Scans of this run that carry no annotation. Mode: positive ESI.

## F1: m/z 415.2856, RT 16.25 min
132.047 : 100% / 105.066 : 90% / 97.058 : 75% / 285.191 : 74% / 313.176 : 69% / 267.168 : 65% / 365.246 : 61% / 347.242 : 53%
297.172 : 48% / 95.078 : 48% / 107.077 : 42% / 117.066 : 40% / 129.061 : 38% / 276.090 : 37% / 397.252 : 35% / 395.142 : 35%
104.055 : 35% / 366.237 : 34% / 383.253 : 34% / 91.049 : 30% / 109.088 : 28% / 125.096 : 27% / 341.239 : 26% / 380.240 : 26%
396.276 : 26% / 319.237 : 26% / 289.208 : 25% / 279.179 : 25%

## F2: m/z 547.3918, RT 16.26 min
547.387 : 100% / 398.342 : 27% / 98.090 : 13% / 529.379 : 10% / 399.340 : 6% / 410.341 : 3% / 530.395 : 3% / 545.336 : 3%
121.042 : 2% / 373.099 : 2% / 372.241 : 2% / 120.045 : 2% / 382.311 : 1% / 341.297 : 1% / 337.096 : 1% / 531.394 : 1%
411.119 : 1% / 358.163 : 1% / 544.279 : 1% / 544.470 : 1% / 318.122 : 1% / 328.303 : 1% / 374.293 : 1% / 99.095 : 1%
445.199 : 1% / 389.119 : 1% / 527.359 : 1% / 278.096 : 1%

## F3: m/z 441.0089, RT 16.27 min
280.143 : 100% / 360.004 : 47% / 282.997 : 30% / 399.170 : 27% / 441.009 : 24% / 308.137 : 22% / 281.147 : 21% / 423.275 : 12%
423.007 : 11% / 361.010 : 11% / 283.997 : 8% / 309.142 : 7% / 355.102 : 7% / 361.999 : 7% / 311.001 : 6% / 425.987 : 6%
301.009 : 6% / 387.255 : 5% / 312.005 : 5% / 327.028 : 5% / 390.962 : 5% / 439.203 : 5% / 407.971 : 4% / 424.267 : 4%
405.265 : 4% / 282.143 : 3% / 423.120 : 3% / 388.957 : 3%

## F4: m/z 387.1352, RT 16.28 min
355.108 : 100% / 342.096 : 64% / 387.131 : 37% / 356.115 : 23% / 343.106 : 18% / 271.083 : 15% / 308.096 : 10% / 370.130 : 10%
295.088 : 9% / 285.097 : 9% / 309.097 : 8% / 313.100 : 7% / 371.255 : 6% / 353.255 : 6% / 325.097 : 6% / 351.245 : 5%
371.115 : 5% / 120.063 : 5% / 297.095 : 5% / 296.087 : 5% / 337.088 : 5% / 357.113 : 4% / 385.289 : 4% / 385.155 : 4%
352.124 : 4% / 287.061 : 3% / 298.107 : 3% / 350.178 : 3%

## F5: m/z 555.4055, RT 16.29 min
555.403 : 100% / 366.302 : 21% / 365.293 : 9% / 367.308 : 8% / 379.307 : 7% / 328.298 : 6% / 98.090 : 5% / 337.269 : 4%
501.311 : 4% / 351.269 : 3% / 339.271 : 3% / 393.310 : 2% / 553.280 : 2% / 357.260 : 2% / 503.333 : 2% / 274.255 : 2%
326.288 : 2% / 341.309 : 2% / 272.237 : 2% / 309.227 : 2% / 260.232 : 2% / 380.312 : 2% / 420.182 : 1% / 502.317 : 1%
356.337 : 1% / 381.319 : 1% / 539.265 : 1% / 338.268 : 1%

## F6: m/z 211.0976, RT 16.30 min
115.051 : 100% / 140.048 : 34% / 116.053 : 14% / 169.078 : 12% / 141.053 : 9% / 168.070 : 8% / 139.052 : 7% / 142.063 : 6%
211.096 : 5% / 167.062 : 5% / 113.037 : 4% / 114.039 : 4% / 193.081 : 3% / 166.059 : 3% / 117.053 : 2% / 192.074 : 2%
170.079 : 2% / 89.032 : 1%

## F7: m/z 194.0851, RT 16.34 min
115.053 : 100% / 114.032 : 64% / 119.038 : 62% / 109.093 : 36% / 97.061 : 27% / 98.063 : 24% / 103.047 : 23% / 119.980 : 23%
95.075 : 21% / 107.059 : 19% / 139.050 : 19% / 104.053 : 16% / 91.032 : 16% / 120.997 : 13% / 94.049 : 8% / 110.135 : 8%

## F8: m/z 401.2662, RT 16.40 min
96.039 : 100% / 126.052 : 63% / 399.342 : 49% / 319.999 : 48% / 138.051 : 37% / 97.033 : 25% / 311.019 : 23% / 383.214 : 22%
354.053 : 21% / 283.055 : 19% / 367.232 : 17% / 381.360 : 17% / 281.210 : 16% / 342.224 : 16% / 384.123 : 15% / 116.047 : 15%
383.111 : 14% / 98.087 : 13% / 94.063 : 12% / 364.311 : 12% / 386.157 : 12% / 118.015 : 12% / 108.072 : 12% / 271.210 : 12%
353.106 : 12% / 365.252 : 12% / 109.027 : 11% / 281.080 : 11%

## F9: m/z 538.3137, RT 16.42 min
126.053 : 100% / 401.263 : 70% / 138.054 : 32% / 402.265 : 14% / 96.039 : 10% / 127.054 : 8% / 144.063 : 6% / 120.041 : 5%
383.250 : 4% / 98.054 : 4% / 186.080 : 3% / 168.068 : 3% / 109.026 : 3% / 185.073 : 2% / 403.275 : 2% / 139.056 : 2%
318.228 : 2% / 97.027 : 2% / 107.081 : 2% / 132.043 : 2% / 353.239 : 2% / 216.196 : 1% / 108.041 : 1% / 287.105 : 1%
341.239 : 1% / 384.249 : 1% / 121.094 : 1%

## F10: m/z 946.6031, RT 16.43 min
401.263 : 100% / 402.266 : 87% / 403.274 : 32% / 539.318 : 21% / 538.310 : 18% / 126.054 : 15% / 540.325 : 11% / 323.118 : 7%
324.121 : 4% / 404.266 : 3% / 541.311 : 3% / 451.056 : 2% / 842.655 : 2% / 309.196 : 2% / 373.282 : 2% / 392.200 : 2%
860.682 : 2% / 383.240 : 2% / 401.995 : 2% / 416.278 : 2% / 325.141 : 2% / 878.673 : 1% / 366.151 : 1% / 373.136 : 1%
524.310 : 1% / 369.104 : 1% / 543.327 : 1% / 326.331 : 1%

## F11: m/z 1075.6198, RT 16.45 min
401.263 : 100% / 538.309 : 30% / 402.267 : 24% / 126.053 : 19% / 539.312 : 10% / 323.122 : 8% / 403.267 : 4% / 138.051 : 3%
540.320 : 2% / 127.057 : 1% / 324.116 : 1%

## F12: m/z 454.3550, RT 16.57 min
454.357 : 100% / 452.311 : 40% / 355.238 : 27% / 277.086 : 26% / 299.248 : 22% / 287.060 : 19% / 321.066 : 19% / 250.083 : 18%
275.215 : 17% / 439.200 : 16% / 421.274 : 16% / 436.188 : 15% / 342.136 : 14% / 371.240 : 14% / 374.275 : 14% / 280.136 : 14%
368.987 : 14% / 434.025 : 14% / 394.231 : 13% / 301.148 : 12% / 392.221 : 12% / 440.200 : 12% / 156.101 : 12% / 286.107 : 12%
300.159 : 12% / 438.225 : 12% / 320.143 : 11% / 298.358 : 10%

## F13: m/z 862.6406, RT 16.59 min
455.355 : 100% / 454.353 : 84% / 456.359 : 34% / 457.346 : 4% / 356.255 : 2% / 381.321 : 2% / 400.326 : 2% / 455.129 : 2%
399.337 : 2% / 418.354 : 2% / 382.348 : 1% / 454.859 : 1% / 401.336 : 1% / 363.313 : 1% / 457.143 : 1%

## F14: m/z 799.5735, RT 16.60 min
373.270 : 100% / 355.263 : 67% / 374.281 : 55% / 356.269 : 42% / 392.155 : 14% / 373.392 : 12% / 391.186 : 10% / 327.350 : 8%
394.291 : 8% / 339.224 : 8% / 359.256 : 8% / 395.036 : 7% / 309.783 : 7% / 394.045 : 7% / 375.273 : 7% / 337.278 : 6%
394.165 : 6% / 306.112 : 6% / 362.148 : 6% / 392.284 : 6% / 107.085 : 6% / 393.057 : 6% / 313.219 : 5% / 339.034 : 5%
290.306 : 5% / 273.187 : 5% / 303.092 : 5% / 357.267 : 5%

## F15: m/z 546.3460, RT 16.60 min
120.041 : 100% / 355.262 : 68% / 373.276 : 27% / 356.267 : 15% / 138.056 : 11% / 374.275 : 8% / 121.045 : 7% / 357.280 : 3%
91.049 : 3% / 337.254 : 2% / 119.087 : 2% / 136.076 : 2% / 371.262 : 2% / 375.261 : 2% / 107.078 : 1% / 145.100 : 1%
105.063 : 1% / 338.255 : 1% / 544.309 : 1% / 391.280 : 1% / 92.041 : 1% / 273.178 : 1% / 319.247 : 1%

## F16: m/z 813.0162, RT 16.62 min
355.263 : 100% / 373.274 : 98% / 799.570 : 14% / 371.257 : 14% / 391.283 : 9% / 337.251 : 5% / 781.559 : 5% / 797.554 : 5%
374.274 : 4% / 356.263 : 4% / 353.248 : 4% / 319.243 : 3% / 389.269 : 2% / 372.263 : 2% / 107.082 : 2% / 105.069 : 1%
273.186 : 1% / 798.557 : 1% / 159.116 : 1% / 119.083 : 1% / 261.181 : 1% / 335.235 : 1% / 313.218 : 1%

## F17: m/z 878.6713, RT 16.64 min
863.643 : 100% / 382.316 : 97% / 381.319 : 70% / 471.392 : 70% / 470.381 : 69% / 862.648 : 63% / 356.267 : 56% / 400.326 : 52%
355.271 : 50% / 399.326 : 48% / 418.339 : 42% / 364.306 : 39% / 363.293 : 35% / 417.343 : 35% / 427.327 : 33% / 472.384 : 31%
383.323 : 30% / 373.262 : 26% / 454.356 : 26% / 864.654 : 25% / 365.313 : 24% / 374.280 : 23% / 453.366 : 23% / 426.330 : 20%
419.344 : 20% / 473.175 : 19% / 357.273 : 16% / 827.637 : 14%

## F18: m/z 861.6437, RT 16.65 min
454.352 : 100% / 455.354 : 41% / 382.317 : 12% / 418.339 : 10% / 399.326 : 10% / 400.326 : 10% / 381.310 : 9% / 417.335 : 8%
456.354 : 6% / 363.304 : 6% / 364.309 : 6% / 355.259 : 4% / 109.101 : 3% / 383.309 : 3% / 401.331 : 3% / 374.267 : 2%
826.610 : 2% / 844.624 : 2% / 419.337 : 2% / 356.264 : 2% / 373.266 : 2% / 365.311 : 2% / 271.207 : 2%

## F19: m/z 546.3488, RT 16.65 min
120.041 : 100% / 355.263 : 57% / 373.272 : 32% / 356.266 : 18% / 138.053 : 13% / 121.045 : 8% / 374.281 : 7% / 546.345 : 2%
371.258 : 2% / 337.258 : 2% / 107.080 : 2% / 375.284 : 2% / 357.269 : 2% / 544.300 : 1% / 119.075 : 1% / 109.091 : 1%
105.067 : 1% / 133.094 : 1% / 391.276 : 1% / 91.047 : 1% / 122.053 : 1% / 338.242 : 1%

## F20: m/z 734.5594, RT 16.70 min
426.321 : 100% / 355.262 : 87% / 373.272 : 45% / 427.324 : 31% / 717.531 : 27% / 356.267 : 25% / 718.532 : 18% / 326.267 : 17%
374.274 : 12% / 391.279 : 9% / 273.222 : 9% / 255.208 : 9% / 699.509 : 5% / 428.329 : 5% / 424.303 : 5% / 323.979 : 5%
321.982 : 4% / 337.245 : 4% / 719.539 : 4% / 700.525 : 3% / 319.236 : 3% / 357.276 : 3% / 256.212 : 3% / 327.270 : 3%
375.284 : 2% / 392.289 : 2% / 307.195 : 2% / 325.076 : 2%

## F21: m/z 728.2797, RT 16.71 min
319.990 : 100% / 277.978 : 30% / 355.260 : 22% / 321.986 : 17% / 320.994 : 16% / 373.274 : 16% / 262.955 : 12% / 356.270 : 6%
374.277 : 4% / 279.973 : 4% / 278.978 : 3% / 322.988 : 3% / 264.952 : 2% / 272.994 : 2% / 304.970 : 2% / 276.973 : 2%
361.011 : 2% / 263.962 : 2% / 337.256 : 1%

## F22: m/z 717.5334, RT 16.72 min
373.273 : 100% / 355.258 : 73% / 273.223 : 28% / 374.270 : 24% / 717.523 : 22% / 356.255 : 19% / 699.525 : 9% / 309.071 : 8%
255.214 : 8% / 715.432 : 7% / 291.207 : 7% / 310.108 : 6% / 304.232 : 6% / 426.317 : 5% / 307.201 : 5% / 306.119 : 5%
312.075 : 5% / 274.225 : 5% / 305.222 : 5% / 120.036 : 4% / 357.246 : 4% / 397.247 : 4% / 290.126 : 4% / 119.081 : 4%
319.254 : 4% / 309.205 : 4% / 107.086 : 4% / 391.287 : 4%

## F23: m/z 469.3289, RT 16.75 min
355.263 : 100% / 356.265 : 21% / 373.274 : 20% / 399.293 : 9% / 374.274 : 5% / 415.293 : 4% / 469.334 : 4% / 417.307 : 4%
337.258 : 3% / 105.068 : 3% / 400.290 : 3% / 357.268 : 2% / 416.284 : 2% / 119.079 : 2% / 381.309 : 2% / 95.075 : 2%
131.078 : 2% / 418.302 : 2% / 414.298 : 2% / 109.098 : 2% / 107.084 : 2% / 91.049 : 1% / 319.243 : 1% / 338.267 : 1%
375.273 : 1%

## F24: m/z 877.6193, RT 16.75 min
470.340 : 100% / 453.324 : 72% / 399.291 : 72% / 471.345 : 61% / 417.302 : 45% / 469.323 : 44% / 355.261 : 43% / 400.292 : 43%
356.266 : 42% / 454.328 : 31% / 418.304 : 24% / 862.634 : 19% / 472.333 : 18% / 861.634 : 13% / 381.307 : 12% / 435.311 : 12%
374.279 : 11% / 337.256 : 11% / 373.278 : 11% / 863.629 : 9% / 357.269 : 9% / 436.316 : 9% / 455.328 : 8% / 319.235 : 7%
338.252 : 7% / 401.293 : 5% / 363.295 : 4% / 426.322 : 4%

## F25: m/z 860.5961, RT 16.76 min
454.350 : 100% / 455.346 : 21% / 355.264 : 20% / 356.262 : 20% / 399.294 : 19% / 453.319 : 17% / 417.299 : 16% / 373.269 : 8%
374.282 : 6% / 418.300 : 5% / 435.316 : 5% / 400.294 : 4% / 381.309 : 4% / 455.148 : 4% / 409.320 : 3% / 337.256 : 3%
375.284 : 3% / 357.257 : 3% / 436.312 : 2% / 363.307 : 2% / 382.323 : 2% / 469.331 : 2% / 454.096 : 2% / 408.303 : 2%
452.316 : 2% / 419.293 : 2% / 432.319 : 2% / 453.157 : 2%

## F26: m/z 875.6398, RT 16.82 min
451.320 : 100% / 415.301 : 87% / 450.322 : 79% / 414.301 : 73% / 469.335 : 47% / 470.345 : 47% / 355.261 : 44% / 399.294 : 43%
452.323 : 42% / 453.323 : 39% / 433.312 : 31% / 417.310 : 30% / 416.304 : 30% / 432.306 : 30% / 468.353 : 22% / 467.346 : 20%
861.627 : 16% / 434.313 : 15% / 381.312 : 14% / 356.270 : 13% / 373.273 : 13% / 340.261 : 12% / 339.259 : 12% / 426.319 : 12%
400.298 : 10% / 472.306 : 9% / 454.316 : 7% / 435.310 : 7%

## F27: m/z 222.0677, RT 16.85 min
117.055 : 100% / 104.046 : 62% / 146.059 : 54% / 118.059 : 44% / 91.047 : 26% / 105.038 : 19% / 128.050 : 19% / 116.047 : 18%
89.033 : 16% / 133.049 : 15% / 103.040 : 15% / 174.054 : 11% / 114.029 : 10% / 145.049 : 9% / 147.066 : 6% / 129.045 : 5%
90.038 : 5% / 207.034 : 4% / 127.036 : 4% / 144.040 : 3% / 115.039 : 3% / 160.018 : 3% / 92.046 : 3% / 134.053 : 3%
120.035 : 3% / 130.043 : 3% / 161.028 : 3% / 121.065 : 2%

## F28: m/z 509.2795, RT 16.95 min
311.137 : 100% / 120.077 : 57% / 346.214 : 54% / 410.201 : 50% / 283.142 : 40% / 312.138 : 37% / 414.308 : 37% / 136.074 : 27%
362.201 : 24% / 375.173 : 20% / 263.139 : 18% / 365.180 : 16% / 507.169 : 16% / 412.267 : 14% / 411.201 : 14% / 415.310 : 13%
301.100 : 13% / 339.272 : 12% / 481.259 : 12% / 317.182 : 12% / 103.056 : 9% / 337.233 : 9% / 382.201 : 9% / 287.086 : 8%
118.069 : 8% / 491.258 : 7% / 256.120 : 7% / 310.108 : 7%

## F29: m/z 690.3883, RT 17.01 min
499.305 : 100% / 517.317 : 73% / 500.306 : 33% / 518.317 : 28% / 535.330 : 20% / 337.250 : 13% / 501.313 : 9% / 355.258 : 8%
536.329 : 7% / 319.239 : 6% / 519.316 : 6% / 553.333 : 4% / 356.276 : 3% / 335.238 : 3% / 338.259 : 2% / 673.469 : 2%
554.356 : 2% / 537.324 : 2% / 373.277 : 2% / 674.473 : 2% / 107.080 : 2% / 109.095 : 2% / 295.227 : 2% / 320.245 : 1%
95.080 : 1% / 499.027 : 1% / 520.313 : 1% / 481.296 : 1%

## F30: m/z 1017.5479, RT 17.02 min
509.275 : 100% / 510.277 : 48% / 311.143 : 16% / 481.277 : 10% / 283.137 : 9% / 511.276 : 7% / 410.208 : 6% / 312.142 : 5%
411.205 : 5% / 512.226 : 4% / 120.080 : 3% / 284.142 : 3% / 482.272 : 3% / 346.221 : 3% / 375.172 : 3% / 362.210 : 3%
337.182 : 2% / 365.193 : 2% / 347.217 : 2% / 317.192 : 2% / 263.135 : 2% / 136.078 : 2% / 481.437 : 1% / 464.237 : 1%
264.138 : 1% / 531.251 : 1% / 376.167 : 1% / 509.027 : 1%

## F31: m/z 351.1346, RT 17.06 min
351.135 : 100% / 132.044 : 95% / 104.045 : 85% / 150.057 : 59% / 333.118 : 45% / 349.129 : 35% / 315.200 : 24% / 268.107 : 22%
272.103 : 22% / 334.140 : 20% / 331.098 : 19% / 105.073 : 18% / 318.117 : 18% / 285.120 : 18% / 315.088 : 18% / 316.117 : 17%
332.167 : 17% / 335.106 : 17% / 271.082 : 16% / 300.209 : 16% / 310.142 : 15% / 133.038 : 14% / 317.078 : 14% / 273.102 : 13%
329.297 : 13% / 317.199 : 13% / 113.052 : 12% / 304.114 : 12%

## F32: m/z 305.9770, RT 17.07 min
272.942 : 100% / 305.972 : 81% / 287.958 : 53% / 257.917 : 24% / 273.088 : 15% / 274.931 : 15% / 272.082 : 15% / 289.165 : 11%
289.951 : 10% / 288.974 : 8% / 96.074 : 6% / 273.935 : 6% / 104.051 : 6% / 120.035 : 6% / 274.082 : 5% / 259.941 : 5%
263.183 : 4% / 287.205 : 4% / 290.210 : 3% / 148.012 : 3% / 116.053 : 3% / 147.081 : 3% / 113.085 : 3% / 304.290 : 3%
94.992 : 3% / 143.074 : 3% / 262.002 : 3% / 262.127 : 3%

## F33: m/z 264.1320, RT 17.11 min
121.048 : 100% / 123.064 : 40% / 148.061 : 27% / 122.056 : 22% / 106.035 : 17% / 196.072 : 15% / 164.015 : 12% / 133.046 : 9%
94.033 : 8% / 208.065 : 7% / 165.016 : 6% / 107.041 : 6% / 124.069 : 4% / 139.023 : 4% / 111.999 : 4% / 166.071 : 3%
149.060 : 3% / 197.065 : 3% / 140.015 : 3% / 131.034 : 2% / 160.062 : 2% / 108.054 : 2% / 181.044 : 2% / 198.065 : 2%
130.061 : 2% / 110.994 : 2% / 96.051 : 2% / 119.043 : 2%

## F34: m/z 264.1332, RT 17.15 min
121.047 : 100% / 148.061 : 33% / 106.038 : 24% / 123.062 : 21% / 122.053 : 18% / 196.068 : 16% / 133.045 : 9% / 164.015 : 8%
208.063 : 8% / 139.017 : 5% / 94.033 : 4% / 119.038 : 4% / 110.998 : 3% / 149.066 : 3% / 107.044 : 3% / 108.043 : 3%
120.048 : 3% / 166.071 : 2% / 124.066 : 2% / 140.013 : 2% / 181.077 : 2% / 134.053 : 2% / 198.062 : 2% / 197.072 : 1%
96.039 : 1% / 111.055 : 1% / 135.065 : 1% / 167.068 : 1%

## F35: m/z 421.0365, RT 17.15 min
255.992 : 100% / 283.987 : 22% / 257.987 : 15% / 256.993 : 11% / 240.973 : 4% / 285.989 : 2% / 371.258 : 2% / 120.043 : 2%
284.980 : 2% / 152.986 : 1% / 212.019 : 1%

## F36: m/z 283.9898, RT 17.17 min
132.046 : 100% / 105.034 : 31% / 104.043 : 29% / 150.050 : 15% / 133.047 : 12% / 255.993 : 10% / 136.078 : 7% / 106.059 : 7%
107.994 : 5% / 268.273 : 5% / 92.041 : 3% / 118.058 : 3% / 115.050 : 3% / 132.146 : 3% / 138.026 : 3% / 253.142 : 3%
283.990 : 3% / 220.783 : 3% / 282.159 : 3% / 152.049 : 3% / 259.073 : 3% / 220.059 : 3% / 265.306 : 3% / 204.011 : 3%
107.070 : 3% / 120.038 : 3% / 121.096 : 3% / 151.116 : 2%

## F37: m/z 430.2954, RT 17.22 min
412.255 : 100% / 413.303 : 81% / 357.264 : 77% / 394.231 : 76% / 107.080 : 38% / 308.103 : 32% / 411.259 : 32% / 267.168 : 30%
335.099 : 30% / 354.105 : 28% / 379.280 : 28% / 130.057 : 27% / 355.263 : 27% / 396.283 : 26% / 428.246 : 25% / 375.309 : 24%
118.069 : 23% / 366.234 : 23% / 357.113 : 23% / 374.276 : 22% / 375.092 : 21% / 395.261 : 21% / 313.092 : 20% / 376.218 : 19%
400.232 : 19% / 292.155 : 19% / 233.833 : 19% / 414.311 : 19%

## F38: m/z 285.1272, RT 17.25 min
132.042 : 100% / 105.032 : 34% / 104.048 : 32% / 150.056 : 13% / 136.077 : 7% / 103.051 : 6% / 133.039 : 6% / 118.059 : 5%
119.084 : 4% / 268.271 : 4% / 106.050 : 4% / 107.047 : 3% / 267.085 : 2% / 117.071 : 2% / 123.112 : 2% / 269.195 : 2%
109.075 : 2% / 170.093 : 2% / 120.039 : 2% / 93.040 : 2% / 266.091 : 2% / 108.057 : 1% / 130.069 : 1% / 92.055 : 1%
115.062 : 1% / 271.093 : 1% / 110.028 : 1% / 151.051 : 1%

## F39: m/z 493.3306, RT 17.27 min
414.303 : 100% / 415.301 : 26% / 339.260 : 13% / 311.119 : 5% / 491.294 : 5% / 307.053 : 5% / 457.292 : 5% / 313.106 : 4%
332.243 : 4% / 479.276 : 4% / 296.210 : 4% / 318.108 : 4% / 455.266 : 4% / 321.253 : 4% / 432.298 : 4% / 450.313 : 3%
300.108 : 3% / 356.278 : 3% / 441.321 : 3% / 106.080 : 3% / 474.320 : 3% / 317.140 : 3% / 335.221 : 3% / 301.075 : 3%
279.097 : 3% / 344.152 : 3% / 112.068 : 3% / 478.195 : 3%

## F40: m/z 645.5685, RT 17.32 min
537.505 : 100% / 538.506 : 42% / 414.286 : 24% / 629.464 : 23% / 109.094 : 23% / 316.291 : 20% / 107.077 : 18% / 555.513 : 16%
432.304 : 15% / 456.428 : 14% / 519.483 : 14% / 327.300 : 14% / 121.104 : 14% / 95.079 : 14% / 387.356 : 11% / 401.375 : 11%
539.513 : 11% / 463.408 : 10% / 455.438 : 10% / 105.057 : 9% / 345.047 : 9% / 341.333 : 9% / 285.251 : 9% / 643.429 : 9%
643.283 : 8% / 317.297 : 8% / 352.167 : 8% / 626.459 : 8%

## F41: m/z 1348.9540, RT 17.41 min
414.300 : 100% / 450.323 : 84% / 899.636 : 74% / 432.310 : 66% / 900.639 : 41% / 451.324 : 28% / 415.305 : 27% / 433.314 : 17%
897.622 : 15% / 901.634 : 14% / 898.619 : 10% / 430.294 : 9% / 448.307 : 7% / 902.654 : 6% / 416.303 : 5% / 434.312 : 4%
452.326 : 4% / 431.295 : 3% / 449.305 : 2% / 903.676 : 1% / 339.258 : 1% / 897.899 : 1%

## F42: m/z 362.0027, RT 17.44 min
315.994 : 100% / 267.992 : 42% / 313.995 : 26% / 295.985 : 19% / 316.997 : 14% / 317.998 : 12% / 343.985 : 9% / 362.003 : 9%
269.990 : 6% / 269.000 : 6% / 252.969 : 5% / 325.249 : 5% / 326.246 : 4% / 360.214 : 4% / 251.955 : 3% / 271.202 : 3%
296.980 : 3% / 315.002 : 3% / 105.055 : 3% / 343.248 : 3% / 345.026 : 3% / 345.986 : 2% / 253.204 : 2% / 282.011 : 2%
343.126 : 2% / 253.966 : 1% / 266.970 : 1% / 360.104 : 1%

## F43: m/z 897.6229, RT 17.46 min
450.321 : 100% / 414.297 : 62% / 451.321 : 40% / 432.315 : 26% / 415.300 : 22% / 339.268 : 11% / 340.269 : 10% / 448.303 : 8%
433.310 : 7% / 321.248 : 6% / 452.322 : 4% / 322.260 : 3% / 415.445 : 3% / 449.322 : 3% / 452.198 : 3% / 416.322 : 2%
431.289 : 2% / 430.302 : 2% / 297.220 : 2% / 451.163 : 2% / 412.279 : 2% / 451.029 : 2% / 319.206 : 2% / 529.159 : 2%
107.080 : 2% / 453.186 : 2% / 449.860 : 1% / 452.051 : 1%

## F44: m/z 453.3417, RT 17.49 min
415.302 : 100% / 416.307 : 16% / 340.277 : 15% / 414.303 : 12% / 435.319 : 9% / 322.255 : 8% / 105.069 : 7% / 381.309 : 6%
440.003 : 6% / 339.274 : 6% / 341.270 : 6% / 374.009 : 4% / 343.264 : 4% / 321.250 : 4% / 383.288 : 4% / 372.009 : 4%
417.318 : 4% / 325.256 : 4% / 390.021 : 3% / 436.326 : 3% / 433.319 : 3% / 107.084 : 3% / 437.027 : 3% / 325.011 : 3%
296.002 : 3% / 109.095 : 3% / 333.212 : 3% / 401.307 : 3%

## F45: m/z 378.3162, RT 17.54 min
378.314 : 100% / 98.090 : 11% / 376.327 : 2% / 105.067 : 1% / 360.189 : 1% / 331.093 : 1% / 376.233 : 1% / 361.170 : 1%
306.116 : 1% / 110.089 : 1% / 95.075 : 1% / 277.096 : 1%

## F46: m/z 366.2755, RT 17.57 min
268.129 : 100% / 349.268 : 90% / 157.128 : 37% / 103.046 : 29% / 322.083 : 27% / 350.111 : 23% / 350.274 : 22% / 320.090 : 22%
364.214 : 19% / 331.091 : 19% / 318.023 : 19% / 94.019 : 18% / 364.082 : 18% / 121.058 : 17% / 287.111 : 16% / 347.206 : 16%
95.046 : 15% / 321.150 : 15% / 349.145 : 15% / 91.042 : 14% / 146.069 : 14% / 270.985 : 13% / 307.067 : 13% / 144.084 : 13%
269.996 : 12% / 107.082 : 12% / 287.993 : 12% / 348.237 : 12%

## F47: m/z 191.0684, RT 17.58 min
102.026 : 100% / 119.052 : 70% / 105.060 : 66% / 116.047 : 65% / 143.072 : 57% / 121.055 : 38% / 102.080 : 37% / 130.056 : 36%
91.037 : 33% / 145.066 : 33% / 90.043 : 31% / 128.054 : 31% / 100.009 : 26% / 131.083 : 26% / 146.090 : 26% / 147.046 : 24%
117.051 : 22% / 127.043 : 20% / 89.037 : 14%

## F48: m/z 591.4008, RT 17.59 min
478.311 : 100% / 591.393 : 92% / 573.390 : 60% / 575.406 : 35% / 479.317 : 32% / 102.084 : 24% / 473.365 : 24% / 557.393 : 23%
555.369 : 15% / 574.387 : 14% / 589.297 : 13% / 301.214 : 12% / 491.371 : 12% / 442.284 : 11% / 492.364 : 10% / 576.431 : 9%
474.369 : 8% / 457.150 : 8% / 457.389 : 8% / 558.395 : 8% / 266.140 : 7% / 453.154 : 7% / 480.309 : 7% / 461.313 : 6%
556.379 : 6% / 429.056 : 6% / 539.379 : 6% / 287.076 : 6%

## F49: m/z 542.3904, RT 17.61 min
355.260 : 100% / 356.271 : 88% / 474.301 : 79% / 489.285 : 64% / 120.035 : 63% / 405.111 : 62% / 371.247 : 61% / 524.273 : 56%
387.252 : 54% / 522.282 : 54% / 540.217 : 54% / 306.081 : 50% / 312.096 : 50% / 292.177 : 49% / 288.102 : 46% / 405.267 : 45%
525.327 : 45% / 385.264 : 43% / 298.114 : 40% / 311.189 : 40% / 351.225 : 40% / 91.047 : 39% / 419.102 : 39% / 99.036 : 38%
107.081 : 38% / 301.205 : 38% / 468.342 : 36% / 335.081 : 36%

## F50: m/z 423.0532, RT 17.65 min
423.050 : 100% / 405.037 : 44% / 408.027 : 43% / 371.256 : 28% / 311.035 : 27% / 355.260 : 25% / 353.251 : 24% / 297.014 : 17%
387.030 : 17% / 328.989 : 12% / 407.035 : 10% / 312.031 : 9% / 409.031 : 9% / 372.257 : 8% / 406.040 : 8% / 389.028 : 8%
354.246 : 8% / 278.052 : 7% / 341.050 : 7% / 410.013 : 7% / 325.004 : 6% / 281.034 : 6% / 296.015 : 6% / 340.024 : 6%
359.024 : 6% / 279.051 : 6% / 353.049 : 5% / 405.272 : 5%

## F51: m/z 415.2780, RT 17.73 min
398.247 : 100% / 380.219 : 93% / 413.294 : 92% / 338.213 : 64% / 96.041 : 52% / 268.112 : 44% / 275.126 : 32% / 107.081 : 31%
91.046 : 29% / 105.065 : 27% / 263.105 : 26% / 333.253 : 26% / 126.052 : 25% / 95.090 : 25% / 93.066 : 24% / 98.055 : 24%
399.269 : 24% / 339.198 : 21% / 321.193 : 21% / 323.107 : 21% / 307.229 : 20% / 395.333 : 20% / 295.025 : 20% / 320.201 : 20%
332.204 : 19% / 361.264 : 19% / 278.103 : 19% / 341.149 : 19%

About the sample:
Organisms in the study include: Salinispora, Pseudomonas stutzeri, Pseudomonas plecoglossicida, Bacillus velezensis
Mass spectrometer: micrOTOF-Q II
Preparation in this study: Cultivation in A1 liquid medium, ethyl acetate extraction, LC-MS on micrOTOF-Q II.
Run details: material: culture extract; medium: A1 liquid medium; extract: ethyl acetate
Project: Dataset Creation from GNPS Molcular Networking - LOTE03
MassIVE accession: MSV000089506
